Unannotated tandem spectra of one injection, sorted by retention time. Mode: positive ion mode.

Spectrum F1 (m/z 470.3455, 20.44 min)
244.2055,1.3%
270.2230,49.7%
271.0782,1.3%
288.1548,9.9%
298.3448,1.7%
304.3137,1.1%
316.2944,3.6%
397.2027,2.7%
414.2782,4.0%
426.4258,1.6%
434.3249,2.1%
451.6786,3.6%
452.3294,100.0%
453.2908,7.6%
461.5248,1.2%

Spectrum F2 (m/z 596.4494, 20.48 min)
141.0000,3.1%
184.0069,1.1%
237.0812,6.3%
281.0879,20.8%
286.3386,1.4%
293.1361,3.8%
304.2500,2.6%
337.1615,100.0%
338.1892,3.8%
358.2161,1.5%
398.2173,1.5%
414.2263,29.1%
415.2293,1.3%
455.3264,5.4%
510.3945,2.4%
566.3242,1.7%
578.3950,11.6%
579.3475,3.4%

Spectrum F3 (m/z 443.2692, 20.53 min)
177.0238,2.5%
288.2436,10.8%
289.3240,3.9%
316.2534,2.5%
317.1721,2.2%
369.1727,2.3%
373.2260,3.0%
384.3061,2.3%
386.2110,4.0%
387.1892,98.4%
388.1656,10.6%
397.3373,2.3%
407.2406,2.5%
415.2044,3.3%
424.3868,3.6%
425.2809,27.8%
426.3052,4.5%
443.2640,100.0%

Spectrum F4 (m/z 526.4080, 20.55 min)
184.0223,8.7%
185.0262,2.9%
211.0407,50.7%
267.1142,23.6%
270.2319,2.6%
271.2240,2.5%
326.1647,3.7%
341.3217,2.8%
344.1839,28.7%
385.2449,14.7%
469.1827,2.1%
470.1593,3.6%
478.4029,7.5%
482.3786,9.8%
507.3806,11.3%
508.3394,25.2%
509.3865,11.4%
526.4135,100.0%

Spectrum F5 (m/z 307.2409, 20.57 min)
145.0757,20.0%
193.0177,1.3%
195.0871,15.5%
201.1096,60.0%
233.1185,1.4%
237.1047,1.2%
249.1441,3.4%
251.0648,100.0%
251.9480,1.6%
272.1899,1.0%
289.1843,6.4%
290.2228,2.1%

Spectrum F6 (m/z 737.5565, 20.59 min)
183.9943,20.1%
263.2316,33.9%
472.3502,22.5%
552.5330,27.0%
639.5849,26.9%
667.2336,13.6%
676.4810,11.0%
677.3425,27.8%
679.5723,12.7%
681.3615,25.8%
691.5176,18.0%
693.4719,29.7%
701.5709,11.2%
702.5234,12.6%
707.5901,12.5%
719.4252,100.0%
720.4838,92.5%
721.1456,10.5%

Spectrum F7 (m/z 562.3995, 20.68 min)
303.0906,37.0%
353.3186,8.0%
364.2654,14.0%
380.1609,53.9%
390.2444,60.4%
421.2022,17.6%
426.3768,8.8%
443.2811,10.2%
461.2495,24.8%
475.2386,20.2%
503.3122,18.9%
506.3017,13.9%
518.3394,12.4%
526.4057,15.8%
527.3094,11.0%
544.3338,100.0%
545.2957,73.5%
553.8881,8.1%

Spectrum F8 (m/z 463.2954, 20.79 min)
333.1471,2.9%
351.1761,4.1%
389.2167,64.1%
407.2168,100.0%
417.3003,1.1%
427.2914,1.1%
435.3272,2.4%
445.2641,54.0%
446.2311,1.9%

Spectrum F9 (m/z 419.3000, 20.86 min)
147.0268,12.7%
148.0282,8.4%
203.1080,97.3%
204.0949,100.0%
204.8974,2.1%
259.1603,37.5%
260.1678,64.0%
269.2142,1.9%
297.1332,2.0%
300.1729,1.7%
318.2534,2.2%
345.2133,3.6%
346.1766,5.0%
355.2633,1.4%
356.2462,6.5%
363.1479,99.9%
373.2383,1.5%
401.2636,8.1%

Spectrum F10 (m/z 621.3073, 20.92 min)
415.1285,1.6%
565.2496,61.4%
566.2621,15.1%
603.4515,2.2%
621.3151,100.0%

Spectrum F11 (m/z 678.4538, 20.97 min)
177.0103,100.0%
184.0255,13.2%
221.0663,2.3%
291.1756,4.9%
309.0782,2.0%
335.2052,3.2%
535.2857,1.2%
618.4482,5.2%
660.4479,4.4%
661.4910,37.4%

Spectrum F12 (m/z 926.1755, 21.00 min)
339.9662,8.7%
524.1584,2.2%
534.1487,1.8%
552.1082,100.0%
552.7228,4.3%
570.1149,11.0%
665.5318,2.8%
666.6074,1.5%
909.0878,11.0%

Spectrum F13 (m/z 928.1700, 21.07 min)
339.9860,9.2%
340.9616,2.5%
342.0500,4.4%
526.1778,2.3%
534.2206,1.5%
536.1888,1.3%
552.1521,67.0%
553.1876,32.5%
554.1435,100.0%
570.1997,5.3%
571.1305,3.4%
572.2007,11.4%
667.5847,3.9%
668.6630,1.9%
909.5984,1.7%
911.0229,25.1%
911.7457,1.6%

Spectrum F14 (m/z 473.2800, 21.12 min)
151.0769,2.3%
163.0937,2.6%
311.0930,28.5%
323.0862,5.8%
361.1081,1.6%
365.1659,1.6%
373.1410,1.3%
389.1858,100.0%
391.1049,1.4%
399.1722,7.7%
403.1491,1.6%
417.1785,24.2%
437.2100,1.3%
455.2321,23.0%
473.2853,1.9%

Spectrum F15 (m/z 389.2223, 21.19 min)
129.0482,20.8%
136.9849,5.6%
241.1731,4.6%
270.2930,8.1%
298.2912,15.0%
314.2961,5.4%
315.2100,30.6%
329.2912,7.1%
331.2449,5.1%
332.2904,56.3%
333.1969,100.0%
334.2178,5.0%
343.2764,7.4%
353.2546,11.2%
361.2398,7.6%
370.3684,21.0%
371.2517,62.3%
372.2078,8.3%

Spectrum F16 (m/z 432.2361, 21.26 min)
171.0490,12.0%
270.2209,8.3%
279.2051,10.3%
289.1360,7.9%
298.2970,8.9%
320.9153,14.8%
322.8686,11.8%
344.0224,8.6%
361.1624,13.9%
362.1295,7.6%
375.1600,15.9%
376.1813,44.4%
396.2787,9.3%
403.3026,32.8%
404.2450,16.1%
413.3343,12.9%
414.2641,52.7%
415.2061,100.0%

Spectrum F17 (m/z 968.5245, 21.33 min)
289.1667,9.3%
419.3323,4.5%
475.2225,3.4%
493.2873,8.1%
573.3401,14.4%
703.3534,100.0%
705.4068,2.9%
759.5699,3.6%
777.4782,3.0%
817.4627,18.9%
835.4918,2.7%
853.4284,3.0%
857.5035,56.2%
912.5203,4.8%
924.5146,3.1%
933.5306,6.5%
950.4528,24.5%
951.4927,59.2%

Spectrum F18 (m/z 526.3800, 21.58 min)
184.0087,20.5%
184.9977,6.4%
185.9827,1.2%
270.2343,3.0%
271.2314,3.8%
506.4837,1.5%
507.3641,100.0%
508.3338,28.9%

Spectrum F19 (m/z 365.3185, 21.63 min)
159.0587,19.2%
161.0614,22.9%
199.0819,27.0%
201.1173,21.4%
203.1101,18.3%
213.1142,42.2%
227.1131,21.4%
229.1333,19.6%
239.1153,18.5%
241.1066,22.3%
253.1303,36.6%
255.1488,100.0%
269.1607,31.2%
281.1533,25.3%
283.1826,31.6%
295.1761,23.7%
309.1555,75.9%
347.2102,32.2%

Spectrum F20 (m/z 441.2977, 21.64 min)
149.0791,10.3%
175.0008,7.0%
195.0956,26.1%
231.0981,73.3%
273.0585,16.6%
288.2533,10.9%
315.1501,41.6%
329.1564,56.2%
339.2102,7.3%
357.1928,10.0%
367.1810,12.4%
368.2130,100.0%
380.2885,9.7%
385.2128,62.6%
413.2733,7.5%
423.2857,29.8%
424.2434,19.3%
441.3019,29.7%

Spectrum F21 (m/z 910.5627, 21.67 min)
282.9726,20.4%
303.1974,4.2%
509.1922,43.9%
628.6432,6.5%
649.5007,14.3%
650.5448,100.0%
668.6362,4.5%
725.5139,26.0%
763.4960,7.9%
769.4481,4.0%
781.4684,24.0%
819.5103,10.0%
837.3775,14.0%
851.6282,3.9%
874.4715,5.6%
875.6279,9.2%
892.6172,29.9%
893.6712,7.3%

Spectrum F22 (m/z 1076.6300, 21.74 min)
265.0830,5.5%
266.2214,4.5%
549.3956,12.9%
550.3633,15.7%
551.3781,14.2%
833.6095,12.4%
834.5209,36.2%
835.4776,100.0%
836.1047,3.2%
891.4682,2.5%
929.2164,2.8%
939.4360,4.0%
991.5276,3.2%
1016.3209,3.1%
1021.5975,2.2%
1041.5748,9.6%
1058.5813,17.8%
1059.6082,17.4%

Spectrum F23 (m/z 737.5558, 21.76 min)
177.0658,9.6%
184.0726,15.3%
263.1965,30.4%
475.3335,9.8%
476.9522,8.7%
552.4843,16.1%
596.4793,8.8%
639.5268,21.8%
667.3553,11.1%
677.5352,16.0%
681.4014,13.7%
693.4501,9.5%
701.5468,7.4%
702.3704,10.7%
707.5649,8.8%
719.4263,100.0%
720.4203,50.9%
721.4097,8.6%

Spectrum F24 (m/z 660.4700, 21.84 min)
184.0726,93.4%
251.1267,100.0%
252.1300,93.5%
253.1322,40.9%
307.1889,63.7%
308.1924,93.6%
309.1954,47.7%
364.2547,13.9%
365.2582,11.0%
399.1786,14.6%
400.1820,34.2%
401.1843,31.2%
418.1917,25.0%
419.1946,25.4%
456.2439,12.5%
457.2466,16.0%
512.3079,10.9%
513.3094,23.2%

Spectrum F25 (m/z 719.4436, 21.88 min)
183.9909,1.9%
267.0803,2.0%
366.2044,3.5%
368.1359,3.0%
460.1546,2.0%
478.1127,5.6%
488.2389,19.2%
516.2079,12.2%
534.1789,19.6%
544.2664,100.0%
544.9119,3.5%
572.2673,2.7%
582.4638,2.1%
590.1906,5.3%
600.3701,21.3%
638.4332,3.0%
656.4086,9.5%
689.2612,2.2%

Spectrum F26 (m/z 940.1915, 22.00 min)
339.9312,8.0%
538.1216,2.7%
548.1985,1.0%
566.1270,100.0%
567.1313,1.5%
584.1280,12.3%
923.0986,10.4%

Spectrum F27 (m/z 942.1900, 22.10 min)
339.9788,8.3%
341.0551,2.6%
342.0304,7.1%
538.1175,1.0%
565.1548,1.1%
566.1644,62.2%
567.1685,27.2%
568.1522,100.0%
584.2526,6.9%
585.1298,3.7%
586.1918,11.8%
681.5436,1.1%
682.5589,1.4%
923.6714,2.1%
925.0731,22.5%

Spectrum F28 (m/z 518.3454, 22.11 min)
104.1062,20.8%
114.0243,13.6%
132.0086,11.5%
132.0144,12.0%
133.8935,12.2%
152.8947,11.8%
171.7877,14.5%
184.9040,16.6%
233.1860,14.6%
234.0505,13.4%
250.2541,17.7%
262.2513,100.0%
265.8623,14.1%
313.2714,16.6%
360.0086,13.4%
376.4606,14.7%

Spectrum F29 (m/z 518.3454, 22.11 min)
262.1655,45.6%
264.2903,6.7%
280.2765,8.2%
389.1158,11.0%
399.2943,10.8%
445.2015,26.3%
459.2283,37.9%
461.2478,15.5%
462.2475,35.0%
472.3621,23.8%
473.3645,6.6%
482.3192,9.3%
483.3762,23.9%
499.4453,14.0%
500.4044,100.0%
501.2867,50.0%
507.6740,15.2%
509.5259,6.6%

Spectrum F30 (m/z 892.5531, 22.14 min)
120.9647,1.3%
163.0381,16.9%
184.0721,7.0%
203.1060,4.8%
219.1004,100.0%
219.1687,1.6%
259.1680,62.7%
260.1704,1.7%
267.1215,1.7%
407.2614,1.0%
478.4467,1.0%
521.9169,1.1%
541.2784,2.6%
583.3530,1.0%
597.3490,1.2%
689.3156,1.3%
745.3795,1.4%

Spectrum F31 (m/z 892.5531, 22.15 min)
259.0962,32.6%
506.2567,6.6%
527.2460,7.0%
541.2543,15.7%
557.2453,5.8%
595.3411,4.7%
597.3747,8.7%
633.3109,10.5%
651.2271,21.6%
689.3448,16.6%
707.3047,21.2%
745.3948,100.0%
763.3914,37.3%
801.4565,58.9%
819.5507,14.9%
857.5209,16.0%
874.6080,10.9%
875.5333,5.4%

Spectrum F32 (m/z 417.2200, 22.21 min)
119.0586,3.4%
120.0487,2.2%
121.0498,3.2%
129.0378,19.5%
130.0290,1.5%
233.1061,1.7%
279.0890,1.3%
297.0840,7.6%
305.0612,2.8%
311.1107,7.0%
323.1123,3.8%
343.1420,2.6%
347.1225,8.0%
361.1393,100.0%
375.1533,5.8%
389.2057,79.2%
389.8839,1.4%
399.2190,21.0%

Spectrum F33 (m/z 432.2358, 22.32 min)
147.1186,6.1%
171.0873,50.2%
172.0959,42.9%
273.3001,17.8%
316.2837,8.8%
317.3044,10.6%
321.0138,9.4%
322.9831,8.9%
329.3154,11.9%
349.2397,7.4%
361.2397,23.3%
362.2521,6.3%
376.2492,14.2%
385.3753,8.9%
386.3701,6.6%
413.3734,8.6%
414.2672,40.0%
415.2220,100.0%

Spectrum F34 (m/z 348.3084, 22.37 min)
89.0667,16.6%
133.0533,29.1%
134.0564,7.5%
151.0256,100.0%
152.0216,39.4%
260.1507,16.4%
278.2196,49.1%
279.1466,8.2%
285.0777,9.5%
286.3091,29.9%
291.1173,23.2%
292.1826,22.5%
302.1848,7.4%
312.2615,7.1%
313.1711,19.7%
321.2190,7.2%
330.3141,89.6%
331.2482,59.1%

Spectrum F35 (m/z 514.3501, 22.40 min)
270.2285,15.8%
271.2174,4.1%
288.2715,5.0%
385.2592,6.3%
399.2878,3.1%
441.2395,100.0%
443.3108,4.9%
444.3921,3.0%
458.2964,4.3%
459.2870,2.4%
469.3430,2.7%
479.2397,2.4%
495.4665,3.9%
496.5168,13.3%
497.3040,40.8%
497.9138,2.9%
505.2239,3.4%
505.8967,2.2%

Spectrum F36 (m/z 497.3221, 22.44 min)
104.1066,47.1%
105.1092,7.3%
115.8735,3.0%
184.0724,98.9%
185.0760,22.8%
236.0306,3.0%
237.9462,3.4%
263.2241,2.7%
336.0424,3.0%
342.3053,14.2%
381.2131,13.7%
385.1526,6.4%
423.2785,3.9%
441.2146,100.0%
451.2995,6.1%
460.9510,7.1%
473.3943,2.8%
479.3298,10.8%

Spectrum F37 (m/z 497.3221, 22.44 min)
184.0054,9.6%
185.0996,3.0%
341.3235,2.3%
342.2801,8.5%
367.1992,4.7%
381.1469,4.0%
385.1472,1.8%
395.2963,2.2%
441.1885,68.6%
442.2076,7.1%
451.3217,7.2%
453.3688,1.9%
459.3264,2.7%
461.1864,7.2%
469.3449,2.0%
478.3004,4.2%
479.3164,100.0%
480.3048,9.7%

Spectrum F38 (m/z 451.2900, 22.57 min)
281.1268,2.5%
315.2280,10.1%
345.2388,6.2%
351.2044,27.0%
381.2152,16.8%
385.3060,1.3%
397.3063,4.0%
415.3162,100.0%
421.2828,4.7%
433.2820,3.3%
451.2915,97.8%

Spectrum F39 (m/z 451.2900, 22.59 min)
351.1918,12.1%
381.1931,22.9%
395.2101,3.2%
415.2990,100.0%
416.4703,2.1%
421.2556,5.1%
433.2941,8.7%
434.3454,3.1%

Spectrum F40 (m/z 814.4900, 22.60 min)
95.0853,3.6%
97.1008,1.7%
109.1003,1.7%
115.0755,1.1%
120.9653,1.8%
124.9993,1.6%
133.0854,3.8%
184.0726,100.0%
184.1220,1.2%
185.0763,3.7%
207.9972,13.7%
209.0024,1.2%
210.0030,1.1%
341.3052,2.9%
342.3053,1.5%
607.5577,1.7%
628.5325,1.2%
629.5460,10.3%

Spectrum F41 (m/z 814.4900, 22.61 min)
183.9846,5.1%
549.3016,11.6%
573.3190,1.9%
627.5595,3.3%
628.5790,6.3%
629.5437,100.0%
630.2742,2.8%
673.4916,4.9%
699.4507,1.8%
715.6141,1.4%
716.5649,1.6%
727.5289,2.1%
754.6243,1.3%
771.5143,1.4%
778.5196,2.8%
795.5178,1.4%
796.5404,19.9%
797.5303,25.4%

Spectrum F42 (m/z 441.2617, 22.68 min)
270.2249,2.9%
287.1713,2.1%
288.2527,5.6%
315.1215,12.0%
327.1564,3.2%
329.0914,9.7%
335.2012,2.4%
339.1752,3.6%
357.2465,3.0%
367.2202,6.1%
385.1433,100.0%
385.7523,5.1%
395.2507,2.9%
405.2366,2.6%
413.3475,4.1%
422.4143,2.8%
423.2676,23.4%
424.2218,3.2%

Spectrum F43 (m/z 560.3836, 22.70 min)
235.0770,4.1%
243.1552,5.7%
291.2349,6.9%
343.1806,12.3%
397.2823,5.2%
417.1940,23.6%
419.3461,9.0%
445.3405,8.0%
459.3061,5.0%
487.3260,4.0%
489.4451,5.2%
490.4630,8.3%
501.3193,9.0%
504.2776,9.9%
514.4086,5.7%
525.3501,7.8%
542.3479,46.2%
543.3629,100.0%

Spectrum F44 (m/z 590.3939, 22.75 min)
132.0694,29.2%
133.0532,1.2%
177.0361,23.6%
291.2181,1.7%
380.2379,1.3%
392.3351,2.6%
447.2337,5.7%
449.4112,2.8%
503.3144,1.4%
514.2890,1.4%
529.4014,1.2%
530.3350,3.0%
534.2457,2.3%
554.4891,1.2%
555.3522,3.7%
560.2775,4.4%
572.3028,10.6%
573.4017,100.0%

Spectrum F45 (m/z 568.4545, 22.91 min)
149.0919,1.9%
151.1018,1.1%
167.0747,1.8%
195.0617,17.2%
281.1260,31.7%
298.2713,1.1%
309.1846,1.9%
310.1786,3.5%
340.2013,3.6%
342.1922,3.1%
358.1913,100.0%
358.8790,4.1%
498.4277,1.6%
520.4969,1.4%
524.4098,1.7%
550.4456,13.4%
551.4329,2.6%
568.4481,56.2%

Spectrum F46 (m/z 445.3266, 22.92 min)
221.1119,1.5%
288.2690,2.8%
289.3013,1.3%
315.1751,1.4%
316.2879,1.3%
333.1357,1.7%
345.2275,100.0%
346.2325,3.2%
385.2987,1.4%
389.2177,14.2%
415.3093,13.1%
427.3006,20.3%
428.2652,1.5%
429.0838,5.6%

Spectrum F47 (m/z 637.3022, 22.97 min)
183.9891,1.6%
259.1078,1.1%
502.8952,1.9%
525.1528,2.2%
577.2943,1.3%
581.2439,100.0%
582.2130,11.2%
607.1980,4.3%
618.5292,1.0%
619.4487,2.7%
629.0443,10.9%

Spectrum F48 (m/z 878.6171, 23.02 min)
184.0784,4.4%
282.9592,7.6%
536.4712,17.8%
554.4506,4.2%
597.6079,6.3%
618.8010,5.1%
619.4788,49.4%
637.4261,3.7%
693.5162,5.6%
737.6340,3.4%
791.4537,5.9%
819.5040,6.0%
836.6339,4.4%
842.6908,2.9%
843.5575,5.0%
860.5919,100.0%
861.6696,9.3%
878.6083,12.9%

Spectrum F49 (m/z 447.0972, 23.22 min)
247.2404,1.8%
289.1778,1.4%
305.2736,3.2%
321.1293,3.5%
335.2181,1.4%
345.2205,3.1%
346.2077,11.1%
347.2315,2.0%
389.3007,1.3%
390.2859,4.5%
391.2119,100.0%
401.2299,1.9%
411.2913,2.7%
416.2650,2.2%
428.2896,4.2%
429.2583,24.7%
430.1591,3.2%
431.0709,7.5%

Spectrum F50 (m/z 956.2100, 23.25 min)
340.0328,7.3%
340.9556,2.1%
342.0411,4.4%
552.2920,1.2%
554.1397,1.4%
564.1974,1.3%
580.1610,69.7%
581.1753,26.8%
582.1677,100.0%
583.2269,1.1%
598.1784,8.3%
599.3154,4.2%
600.1848,13.1%
695.5621,5.3%
696.5967,2.9%
920.7501,1.2%
939.0378,25.2%
939.8846,1.1%

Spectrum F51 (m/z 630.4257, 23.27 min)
155.0416,6.0%
172.0873,32.2%
341.2552,2.6%
342.2701,2.3%
343.2714,1.1%
345.2645,1.5%
347.1490,9.5%
403.1932,50.7%
459.2595,100.0%
459.9302,4.2%
557.3098,5.4%
574.3571,9.7%
595.2822,1.6%
612.4855,4.4%
613.4051,39.2%

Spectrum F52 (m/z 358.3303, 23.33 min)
87.0602,8.2%
115.1188,3.2%
248.2563,2.0%
266.2854,5.7%
270.2923,7.2%
272.2418,35.5%
274.0937,1.4%
284.2942,6.6%
298.2731,100.0%
299.2993,4.4%
301.2167,6.4%
302.1606,54.4%
303.1987,1.6%
310.1890,2.6%
312.2482,2.0%
316.3128,2.0%
340.2256,31.0%
341.1765,4.1%

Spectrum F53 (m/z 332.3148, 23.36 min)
118.0874,3.4%
122.0028,100.0%
177.0902,2.5%
219.0756,2.4%
258.1696,2.5%
261.2161,3.7%
270.2295,8.2%
275.2670,2.6%
276.1804,7.1%
284.2875,70.0%
288.2459,5.0%
296.3198,11.3%
297.3425,7.2%
299.2970,2.2%
300.2921,10.5%
313.3074,3.7%
314.2827,81.1%
315.2276,17.1%

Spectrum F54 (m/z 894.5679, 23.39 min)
487.2452,1.6%
527.2784,2.4%
543.3508,5.6%
597.1640,7.5%
599.3948,3.2%
635.2939,3.0%
653.2609,44.0%
691.3300,11.8%
707.7119,1.4%
709.2934,100.0%
709.9968,4.6%
747.3992,25.4%
765.3220,82.6%
766.0422,4.5%
803.4893,8.9%
821.3475,7.0%
859.5139,6.4%
876.5396,2.7%

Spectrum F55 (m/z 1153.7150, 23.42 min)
519.5764,8.5%
520.5423,30.3%
682.6080,30.5%
700.5510,15.3%
844.7215,15.6%
845.6683,7.3%
846.6962,15.6%
862.7496,8.1%
888.4406,10.6%
1038.5096,13.0%
1093.0132,5.5%
1108.7817,5.0%
1109.7242,5.0%
1110.9155,5.5%
1118.6027,6.0%
1120.7633,6.2%
1135.7561,100.0%
1136.6929,8.9%

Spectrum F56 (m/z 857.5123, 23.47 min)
163.0381,2.4%
173.1318,1.9%
184.0725,100.0%
185.0766,6.9%
199.1688,2.0%
219.1010,8.6%
219.1733,4.9%
227.1997,2.6%
259.1685,10.6%
267.2102,4.3%
283.0178,6.0%
285.2195,4.6%
313.2724,15.0%
341.2452,8.3%
359.2589,2.0%
597.4861,4.6%
770.4846,2.0%
857.5161,12.7%

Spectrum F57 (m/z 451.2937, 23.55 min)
294.2793,5.8%
296.3267,12.8%
345.3080,3.9%
351.1951,72.7%
352.1656,6.0%
363.1903,7.0%
381.2088,90.5%
382.1927,10.1%
395.2396,46.0%
413.3055,6.2%
415.3157,100.0%
416.3105,13.3%
421.2825,18.9%
423.2599,5.7%
432.3599,5.3%
433.3252,49.8%
434.3945,6.7%
451.2988,84.6%

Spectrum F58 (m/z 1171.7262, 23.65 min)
388.2668,6.2%
538.5513,11.8%
556.5402,100.0%
718.4438,37.5%
826.2918,5.5%
836.6143,4.2%
872.6227,4.8%
880.5705,33.4%
902.6476,4.8%
910.5307,4.7%
1002.5831,5.8%
1013.3346,4.9%
1066.7725,4.4%
1089.7051,5.3%
1090.9850,4.9%
1130.1140,7.3%
1153.8207,67.4%
1154.8513,35.4%

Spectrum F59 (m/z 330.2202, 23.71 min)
129.0963,3.1%
219.1743,3.7%
240.2521,7.9%
267.2967,3.4%
269.3011,7.6%
270.2364,8.3%
273.1495,20.2%
274.1591,51.6%
275.1019,3.1%
284.2856,7.7%
286.3462,2.7%
294.3058,3.3%
298.2513,100.0%
301.2410,2.5%
302.2559,3.2%
311.2184,12.7%
312.2480,71.2%
313.1899,6.3%

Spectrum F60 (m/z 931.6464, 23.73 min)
233.1466,1.3%
283.0537,4.2%
286.9467,4.4%
448.4036,7.1%
466.3281,100.0%
649.5858,1.8%
670.6559,2.2%
671.4890,23.0%
713.5846,1.3%
875.5378,2.4%
885.9350,1.6%
887.6448,1.1%
895.6371,1.8%
896.7966,1.5%
901.5311,1.5%
913.6836,11.2%
914.8445,2.6%
916.5400,1.3%

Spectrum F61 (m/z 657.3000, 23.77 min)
274.0693,3.9%
281.1782,1.8%
283.2063,3.0%
292.0585,3.1%
341.2954,1.9%
454.1031,1.7%
584.3113,4.2%
597.5491,2.4%
600.5664,2.7%
601.4463,3.3%
613.4589,1.8%
621.5214,3.4%
622.3433,12.2%
626.9765,2.1%
638.3291,2.8%
639.5777,36.9%
640.2610,100.0%
648.2877,2.6%

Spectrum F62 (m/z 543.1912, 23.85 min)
169.1057,9.0%
270.2424,2.0%
283.1537,1.9%
288.3197,2.4%
339.9933,8.4%
469.2527,1.7%
481.3327,2.3%
482.3983,3.9%
486.4047,4.4%
487.2640,11.4%
496.3564,2.2%
507.3874,3.1%
508.3367,2.9%
513.1317,1.5%
524.4800,5.6%
525.5353,27.1%
526.1832,100.0%
534.9579,1.7%

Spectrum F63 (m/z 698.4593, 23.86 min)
184.0092,3.2%
266.2150,4.3%
284.2581,16.5%
518.5083,24.4%
520.5086,3.3%
536.4992,11.1%
564.4127,4.2%
569.3606,5.6%
600.5033,5.1%
607.3297,13.1%
625.3345,100.0%
626.0440,3.0%
638.5732,3.1%
663.5360,10.8%
668.4567,3.1%
680.6866,22.9%
681.4493,50.8%
682.2319,3.0%

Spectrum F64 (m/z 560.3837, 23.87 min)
177.0444,12.4%
315.1548,5.8%
388.2263,4.5%
417.0746,14.0%
419.3287,14.6%
445.2953,6.0%
471.3159,5.0%
486.2588,5.5%
490.5322,8.2%
491.3867,11.1%
503.3006,4.6%
504.3284,26.2%
514.3898,4.7%
524.4116,11.1%
525.3478,13.6%
542.3542,99.5%
543.3380,100.0%
551.0873,4.5%

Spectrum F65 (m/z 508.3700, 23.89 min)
180.9943,5.7%
184.0169,4.7%
240.0387,12.0%
254.1993,100.0%
255.1535,2.9%
256.3029,2.7%
270.2289,11.8%
272.2225,4.3%
286.2997,2.3%
288.2395,25.1%
367.2477,10.8%
421.2655,3.7%
452.3265,12.6%
472.4653,2.4%
480.4061,33.5%
489.4424,2.0%
490.3638,18.8%
491.3575,17.9%

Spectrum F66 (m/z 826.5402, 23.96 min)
91.0540,1.6%
95.0850,2.9%
97.1004,1.5%
102.0548,5.3%
104.1071,1.7%
109.1003,2.3%
119.0849,2.4%
124.9989,2.2%
133.1003,3.1%
184.0725,100.0%
185.0778,1.9%
203.1779,3.2%
222.0106,2.0%
341.3032,23.4%
361.1171,1.6%
531.9601,1.9%
627.5313,12.0%
641.5137,2.8%

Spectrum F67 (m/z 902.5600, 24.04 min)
184.0767,7.7%
508.4222,3.4%
536.4755,3.2%
642.6370,9.0%
684.6389,3.2%
685.4952,5.7%
690.7411,3.9%
717.6047,3.1%
761.6306,3.8%
814.6031,3.3%
828.6377,3.2%
843.6702,4.0%
866.6329,17.8%
868.6501,3.7%
870.8922,6.1%
884.5799,100.0%
885.7130,15.8%
894.4957,4.0%

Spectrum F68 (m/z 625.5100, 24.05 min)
140.9854,7.6%
237.0802,4.3%
239.1555,6.1%
240.1763,4.6%
281.0714,31.1%
282.0734,10.6%
293.1610,5.2%
313.2346,22.9%
314.2443,31.4%
315.2414,9.7%
332.2970,4.7%
337.1723,100.0%
338.1601,40.4%
339.2560,15.5%
341.2651,10.5%
367.2154,4.7%
368.2230,8.4%
607.4608,5.9%

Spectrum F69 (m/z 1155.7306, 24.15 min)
522.5392,12.8%
540.5616,71.9%
604.5374,9.3%
702.6667,40.5%
719.5311,9.3%
840.6332,10.8%
842.5580,15.4%
864.6358,27.2%
914.5766,10.1%
932.5858,10.9%
972.6873,11.7%
1081.3883,18.2%
1106.8573,15.7%
1111.5420,11.8%
1120.5299,15.1%
1121.6554,10.0%
1137.6230,100.0%
1138.6780,92.1%

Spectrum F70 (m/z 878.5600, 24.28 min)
184.0602,11.2%
286.9627,11.8%
510.4680,13.8%
594.4437,6.1%
618.5461,7.3%
659.4592,5.2%
693.4900,15.8%
712.3836,8.3%
731.4787,12.4%
737.5387,5.7%
749.3435,23.1%
818.6818,5.5%
824.5101,5.5%
842.6067,14.2%
843.7142,8.0%
844.6594,9.8%
860.6069,100.0%
861.5892,18.8%

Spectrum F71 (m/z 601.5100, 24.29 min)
203.1585,3.7%
204.1472,3.4%
269.1933,4.7%
270.2096,7.8%
271.1936,4.0%
313.2590,56.4%
314.2583,100.0%
315.2580,54.4%
343.2395,1.1%
344.2594,2.1%
345.2492,1.9%
368.2621,1.9%
369.2820,1.5%
545.3426,2.3%
583.5455,2.3%
584.3989,1.2%

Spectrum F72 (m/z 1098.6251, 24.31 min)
265.1845,2.4%
289.1088,14.2%
493.2629,2.2%
549.3131,32.9%
573.2946,9.5%
609.3383,2.5%
741.3932,3.5%
759.4129,2.4%
777.3961,5.1%
793.4131,9.6%
833.4638,100.0%
834.3076,2.1%
857.4612,37.2%
909.4715,8.9%
965.5261,4.2%
983.5416,10.1%
1080.8345,3.5%
1081.6150,9.2%

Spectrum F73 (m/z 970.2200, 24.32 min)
340.0197,8.5%
341.0440,1.9%
341.9441,4.1%
568.2530,1.2%
594.1933,63.0%
595.1942,24.8%
596.1992,100.0%
612.1877,8.6%
613.0994,4.4%
614.1800,14.5%
951.9550,1.3%
953.1213,16.1%
954.2407,1.1%

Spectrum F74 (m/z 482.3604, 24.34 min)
104.0883,5.1%
259.1454,6.0%
270.2779,1.5%
288.2589,1.4%
341.3431,5.7%
370.2652,1.8%
409.2727,9.7%
421.3813,1.4%
425.2903,2.2%
426.2679,11.0%
436.3668,1.4%
446.4128,1.6%
447.3112,1.8%
454.2944,1.4%
463.7039,3.0%
464.3682,36.2%
465.3326,100.0%
473.5786,1.9%

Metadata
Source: Homo sapiens
Mass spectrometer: LTQ Orbitrap Velos
Preparation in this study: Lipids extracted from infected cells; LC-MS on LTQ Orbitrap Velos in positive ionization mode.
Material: cells
Dose: MOI 5
Strain: 2B4
Treatment: mock infection
Time: 60 h post-infection
Method: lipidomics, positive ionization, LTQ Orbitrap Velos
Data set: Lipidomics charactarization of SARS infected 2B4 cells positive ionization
